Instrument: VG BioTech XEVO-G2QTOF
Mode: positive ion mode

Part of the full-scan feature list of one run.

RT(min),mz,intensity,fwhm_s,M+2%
5.54,1184.428,9.8e2,1,-
5.54,1067.468,8.2e2,2,-
5.54,1023.538,5.8e2,1,-
5.54,526.274,1.4e3,6,-
5.54,301.214,7.9e2,1,-
5.55,269.226,9.4e2,2,-
5.55,586.218,8.6e2,2,-
5.55,652.230,7.2e2,1,-
5.55,1067.451,6.0e2,1,-
5.55,407.290,7.0e2,3,-
5.55,618.264,6.1e2,2,-
5.55,431.227,1.0e3,1,-
5.55,203.177,6.0e2,1,-
5.55,487.263,1.3e3,3,-
5.55,1205.468,9.3e2,2,-
5.55,1201.979,6.0e2,1,-
5.55,682.252,1.0e3,2,-
5.56,287.237,1.3e3,4,-
5.56,1087.486,6.7e2,2,-
5.56,1086.501,9.7e2,2,-
5.56,303.232,7.4e2,2,-
5.56,305.247,9.9e2,1,-
5.56,177.164,5.8e2,2,-
5.56,1085.491,1.5e3,1,-
5.57,1123.504,1.7e3,2,-
5.57,301.218,1.3e3,2,-
5.57,469.252,9.8e2,4,-
5.57,1122.532,1.2e3,1,-
5.57,259.206,1.4e3,6,-
5.58,319.229,6.4e2,2,-
5.58,219.175,5.9e2,2,-
5.58,299.161,7.9e2,0,-
5.58,1122.493,2.0e3,1,-
5.58,1103.482,9.8e2,2,-
5.58,425.303,9.6e2,1,-
5.58,317.170,8.3e2,1,-
5.58,431.218,7.1e2,2,-
5.58,1165.444,6.2e2,1,-
5.59,449.231,1.8e3,1,-
5.59,397.132,1.1e3,1,-
5.59,201.163,6.7e2,4,-
5.59,451.248,6.8e2,2,-
5.59,299.165,6.4e2,3,-
5.59,191.143,6.7e2,1,-
5.60,1121.519,1.5e3,1,-
5.60,1203.493,1.2e3,1,-
5.60,1204.447,6.8e2,1,-
5.60,425.311,6.3e2,1,-
5.60,317.164,6.0e2,1,-
5.60,566.219,8.2e2,2,-
5.60,451.244,7.2e2,1,-
5.60,1183.441,6.7e2,1,-
5.60,449.234,1.3e3,2,-
5.61,548.259,1.4e3,3,-
5.61,643.266,1.8e3,3,-
5.61,339.107,1.3e3,3,-
5.61,547.205,9.4e2,1,-
5.61,305.246,9.0e2,2,-
5.61,486.265,8.1e2,1,-
5.61,1203.458,1.2e3,1,-
5.61,661.395,7.5e2,1,-
5.62,1202.424,6.9e2,1,-
5.62,644.262,5.9e2,1,-
5.62,469.254,7.4e2,2,-
5.62,547.192,5.7e2,2,-
5.62,551.234,1.2e3,3,15
5.62,453.260,8.5e2,0,-
5.63,504.275,8.2e2,1,-
5.63,594.238,5.9e2,4,-
5.63,301.217,1.2e3,2,-
5.63,147.117,5.7e2,5,-
5.63,565.205,6.5e2,2,-
5.63,492.244,5.7e2,2,-
5.64,181.122,2.0e3,3,-
5.64,551.282,9.4e2,2,-
5.64,249.185,8.2e2,3,-
5.64,1071.487,2.0e3,1,-
5.64,1072.526,1.1e3,2,-
5.64,467.237,1.0e3,2,-
5.64,909.448,7.4e2,2,-
5.64,891.434,9.9e2,2,-
5.64,592.303,8.4e2,1,-
5.64,269.229,7.4e2,1,-
5.64,339.106,9.3e2,3,-
5.64,1053.506,6.9e2,1,-
5.64,592.283,6.0e2,1,-
5.65,373.110,7.5e2,1,-
5.65,145.049,7.4e2,5,-
5.65,175.148,7.1e2,5,-
5.65,471.263,7.0e2,1,-
5.65,633.332,1.2e3,2,-
5.65,553.167,6.7e2,0,-
5.65,233.189,6.1e2,2,-
5.65,454.268,8.3e2,1,-
5.65,1053.484,6.8e2,1,-
5.65,892.441,6.1e2,1,-
5.65,565.214,6.0e2,1,-
5.65,596.244,9.5e2,3,-
5.65,221.190,8.0e2,1,-
5.65,367.123,7.9e2,2,-
5.65,867.444,6.2e2,1,-
5.65,574.284,1.4e3,2,-
5.66,406.283,1.9e3,3,-
5.66,471.276,6.4e2,2,-
5.66,1013.483,6.1e2,2,-
5.66,571.189,1.6e3,4,-
5.66,501.310,1.0e3,1,-
5.66,109.028,1.0e3,5,-
5.66,1013.495,9.1e2,3,-
5.66,553.181,8.7e2,2,-
5.66,1031.494,8.0e2,1,-
5.66,439.280,7.4e2,1,-
5.66,443.309,1.5e3,1,-
5.66,287.234,1.2e3,3,-
5.66,241.214,7.3e2,1,-
5.66,467.245,6.6e2,0,-
5.66,534.234,6.0e2,1,-
5.66,409.135,1.8e3,4,-
5.66,1071.484,1.3e3,1,-
5.66,169.049,1.2e3,3,-
5.66,633.323,8.9e2,1,-
5.66,471.269,8.7e2,0,-
5.66,285.222,7.8e2,2,-
5.66,503.271,6.6e2,1,-
5.66,435.252,1.2e3,3,-
5.66,867.432,7.8e2,1,-
5.66,687.370,7.4e2,1,-
5.67,594.320,1.4e3,2,-
5.67,576.294,9.8e2,1,-
5.67,367.120,7.6e2,2,-
5.67,1031.511,6.5e2,3,-
5.67,201.164,6.4e2,3,-
5.67,625.256,1.8e3,2,-
5.67,501.323,1.3e3,3,-
5.67,303.228,6.3e2,1,-
5.67,963.339,5.8e2,2,-
5.67,127.039,2.0e3,5,-
5.67,1236.560,1.5e3,2,-
5.67,576.302,1.2e3,1,-
5.67,269.226,1.1e3,4,-
5.67,721.342,8.5e2,2,-
5.67,259.206,6.9e2,3,-
5.67,709.304,6.8e2,1,-
5.67,407.253,5.9e2,1,-
5.67,625.243,9.3e2,1,-
5.67,656.270,8.7e2,2,-
5.67,526.275,6.7e2,1,-
5.68,1237.576,6.7e2,2,-
5.68,1236.575,1.6e3,3,-
5.68,1073.510,1.4e3,3,-
5.68,406.205,6.3e2,2,-
5.68,534.224,1.8e3,2,-
5.68,541.263,7.7e2,1,-
5.68,549.266,6.0e2,1,-
5.68,339.114,7.5e2,1,-
5.68,655.257,6.1e2,1,-
5.69,547.246,1.3e3,2,-
5.69,551.233,5.8e2,1,-
5.69,524.262,9.4e2,6,-
5.69,467.314,8.7e2,1,-
5.69,534.214,7.6e2,1,-
5.69,468.245,6.7e2,1,-
5.69,1103.464,5.7e2,1,-
5.69,547.262,1.4e3,1,-
5.69,1103.493,1.2e3,3,-
5.69,989.519,7.8e2,1,-
5.69,595.308,6.0e2,1,-
5.69,655.266,5.8e2,1,-
5.70,444.318,1.0e3,3,-
5.70,520.287,1.1e3,1,-
5.70,467.257,1.0e3,2,-
5.70,287.240,7.5e2,1,-
5.70,551.276,5.8e2,1,-
5.70,281.157,9.3e2,1,-
5.70,259.209,6.9e2,1,-
5.70,988.509,6.1e2,3,-
5.70,487.276,6.0e2,1,-
5.70,1235.590,1.4e3,1,-
5.70,1269.623,7.3e2,1,-
5.70,123.080,2.0e3,4,-
5.70,281.153,1.2e3,4,-
5.70,1103.479,9.7e2,1,-
5.70,329.247,9.3e2,1,-
5.70,1073.495,7.0e2,1,-
5.71,468.248,7.4e2,3,-
5.71,450.237,6.8e2,1,-
5.71,987.521,6.6e2,1,-
5.71,827.431,6.2e2,1,-
5.71,647.382,9.3e2,2,-
5.71,431.219,6.5e2,3,-
5.71,311.237,6.0e2,4,-
5.71,451.244,1.1e3,1,-
5.71,809.430,8.9e2,2,-
5.71,827.448,8.8e2,1,-
5.71,969.507,7.7e2,2,30
5.71,431.225,6.4e2,1,-
5.71,594.309,8.7e2,1,-
5.71,408.292,7.9e2,4,-
5.71,521.294,6.1e2,4,-
5.71,317.172,1.2e3,2,-
5.71,987.508,9.9e2,2,-
5.71,750.385,9.5e2,0,-
5.71,969.491,7.5e2,3,-
5.71,317.177,1.3e3,3,-
5.72,170.089,2.0e3,4,-
5.72,231.051,8.5e2,1,-
5.72,551.292,8.4e2,1,-
5.72,1008.501,7.9e2,3,-
5.72,187.097,7.4e2,3,-
5.72,487.260,1.3e3,3,-
5.72,520.291,1.8e3,3,-
5.72,653.337,1.6e3,3,-
5.72,519.330,9.2e2,4,-
5.72,444.311,6.8e2,2,-
5.74,273.222,1.2e3,4,-
5.74,812.443,9.3e2,3,-
5.74,171.100,8.6e2,4,-
5.74,237.163,7.5e2,2,-
5.74,828.425,6.7e2,2,-
5.74,546.308,6.6e2,5,-
5.74,851.448,6.3e2,2,-
5.74,805.341,1.7e3,2,-
5.74,207.062,7.8e2,2,-
5.74,290.085,6.2e2,4,-
5.75,439.283,5.8e2,4,-
5.75,253.194,1.3e3,3,-
5.75,1251.622,6.5e2,1,-
5.75,303.230,9.8e2,4,-
5.75,449.224,6.2e2,1,-
5.75,806.346,6.0e2,1,-
5.75,551.283,1.5e3,3,-
5.75,459.315,9.6e2,1,-
5.75,207.066,9.5e2,2,-
5.75,285.223,5.9e2,1,-
5.75,444.316,7.0e2,1,-
5.76,805.334,1.4e3,1,15
5.76,690.349,8.9e2,1,-
5.76,231.050,1.1e3,6,-
5.76,653.331,8.8e2,1,-
5.76,590.263,6.1e2,1,-
5.76,1000.888,8.2e2,1,-
5.77,520.284,6.0e2,1,-
5.77,590.278,1.8e3,2,-
5.77,1000.550,1.1e3,2,-
5.77,981.363,8.2e2,3,20
5.77,469.259,8.2e2,4,-
5.77,785.291,5.7e2,2,-
5.77,302.219,1.0e3,1,-
5.77,463.269,9.9e2,1,-
5.77,785.305,7.3e2,1,-
5.78,1000.214,5.9e2,1,-
5.78,768.362,5.8e2,1,-
5.78,175.146,8.9e2,2,-
5.78,158.960,5.8e2,2,-
5.78,303.234,5.8e2,1,-
5.78,305.247,9.0e2,1,-
5.79,627.276,8.6e2,2,-
5.79,981.380,6.4e2,1,-
5.79,784.428,6.2e2,1,-
5.79,1000.882,6.1e2,1,-
5.79,111.019,6.1e2,6,-
5.79,459.310,1.7e3,2,-
5.79,175.148,1.1e3,4,-
5.79,149.132,9.9e2,2,-
5.80,485.250,1.0e3,1,-
5.80,305.246,1.2e3,2,-
5.80,109.100,7.7e2,1,-
5.80,127.112,6.6e2,3,-
5.80,583.221,6.4e2,2,-
5.80,269.226,1.3e3,3,-
5.80,147.116,9.5e2,2,-
5.80,590.282,6.8e2,1,-
5.80,235.206,2.0e3,3,-
5.80,143.107,6.5e2,3,-
5.80,627.284,5.8e2,1,-
5.81,201.163,1.2e3,3,-
5.81,327.231,6.0e2,3,-
5.81,287.235,1.5e3,2,-
5.81,550.211,5.8e2,1,-
5.81,287.238,1.9e3,2,-
5.81,765.366,9.5e2,2,-
5.81,1170.491,6.6e2,0,-
5.81,195.065,6.1e2,2,-
5.81,425.300,8.8e2,1,-
5.81,339.107,1.7e3,2,-
5.81,171.101,1.5e3,3,-
5.81,483.315,7.3e2,1,-
5.81,439.286,1.6e3,2,-
5.81,705.352,8.7e2,1,-
5.81,768.390,7.8e2,1,-
5.82,1351.610,1.2e3,2,-
5.82,381.133,1.1e3,1,-
5.82,365.144,7.4e2,2,-
5.82,1087.484,8.6e2,1,-
5.82,365.138,8.0e2,3,-
5.82,483.308,6.1e2,3,-
5.82,1352.619,6.1e2,2,-
5.82,1115.445,5.7e2,1,-
5.82,513.199,1.0e3,1,-
5.83,424.287,8.8e2,1,-
5.83,301.181,8.8e2,2,-
5.83,999.449,8.2e2,1,-
5.83,1151.488,9.3e2,1,-
5.83,551.217,1.0e3,3,-
5.83,269.226,9.3e2,2,-
5.84,1097.455,5.9e2,2,-
5.84,171.094,9.4e2,1,-
5.84,513.193,1.6e3,4,-
5.84,999.459,9.8e2,2,-
5.84,265.165,7.0e2,1,-
5.84,612.285,6.2e2,1,-
5.85,1115.435,1.4e3,3,-
5.85,1018.468,1.1e3,3,-
5.85,269.229,6.0e2,1,-
5.85,1097.422,1.5e3,2,-
5.85,1173.473,1.0e3,2,-
5.85,339.106,8.3e2,1,-
5.85,1037.472,6.9e2,2,-
5.85,955.505,6.8e2,2,-
5.85,551.227,6.5e2,3,-
5.85,1074.508,5.7e2,1,-
5.85,1134.455,1.4e3,1,-
5.85,423.284,1.3e3,1,-
5.85,1153.444,1.3e3,1,-
5.85,1053.515,1.6e3,1,-
5.85,1000.461,6.9e2,1,-
5.85,735.327,5.8e2,1,-
5.85,265.160,8.4e2,2,-
5.85,319.190,6.7e2,3,-
5.85,1098.447,6.2e2,1,-
5.85,171.098,6.0e2,1,-
5.85,1054.471,1.9e3,1,-
5.86,1017.468,1.9e3,4,-
5.86,1134.425,1.1e3,1,-
5.86,1151.430,1.8e3,1,-
5.86,107.085,6.5e2,7,-
5.86,1153.483,6.6e2,1,-
5.86,1153.419,5.8e2,1,-
5.86,1036.479,1.9e3,3,-
5.86,488.273,1.5e3,5,-
5.86,1135.450,1.0e3,3,-
5.86,397.217,5.7e2,3,-
5.87,382.138,6.4e2,3,-
5.87,533.197,1.6e3,1,-
5.87,735.307,1.2e3,3,-
5.87,434.237,9.7e2,2,-
5.87,1037.490,7.8e2,3,-
5.87,126.099,6.5e2,3,-
5.87,1073.500,1.6e3,3,-
5.87,1055.488,1.3e3,3,-
5.87,551.219,7.5e2,3,-
5.88,1134.445,2.0e3,3,-
5.88,203.180,8.8e2,4,-
5.88,1135.433,8.4e2,2,-
5.88,151.075,7.2e2,7,-
5.88,602.263,8.1e2,3,-
5.88,533.206,1.1e3,1,-
5.89,471.265,6.8e2,3,-
5.89,602.273,6.7e2,2,-
5.89,955.532,5.8e2,1,-
5.89,630.294,5.7e2,3,-
5.89,449.232,1.9e3,4,-
5.89,1173.461,9.1e2,1,-
5.89,434.245,5.7e2,1,-
5.89,1055.473,7.3e2,1,-
5.89,735.300,7.5e2,1,-
5.90,1035.450,7.1e2,2,-
5.91,441.293,1.1e3,1,-
5.91,1035.496,1.0e3,1,-
5.91,630.302,5.8e2,1,-
5.92,217.195,6.2e2,2,-
5.92,265.159,9.6e2,4,-
5.92,532.213,8.6e2,1,-
5.92,471.270,6.1e2,2,-
5.92,1072.491,1.1e3,2,-
5.92,535.293,7.6e2,1,-
5.92,327.196,9.3e2,3,-
5.93,532.206,9.2e2,1,-
5.93,309.184,5.7e2,2,-
5.93,301.180,1.7e3,4,-
5.93,269.226,1.3e3,2,-
5.93,1053.479,1.0e3,1,-
5.93,423.285,7.0e2,1,-
5.93,535.285,9.3e2,2,-
5.93,489.276,6.0e2,1,-
5.93,535.302,6.3e2,1,-
5.93,602.263,6.3e2,1,-
5.93,733.376,5.7e2,2,-
5.94,201.163,7.1e2,4,-
5.94,1071.488,1.2e3,1,-
5.95,569.238,1.3e3,2,-
5.95,441.293,6.2e2,1,-
5.95,531.190,6.2e2,1,-
5.95,470.256,1.1e3,1,-
5.95,453.270,6.8e2,0,-
5.96,381.131,6.7e2,1,-
5.96,203.179,1.0e3,4,-
5.96,177.054,1.9e3,4,-
5.96,433.242,5.9e2,1,-
5.96,423.288,1.5e3,2,-
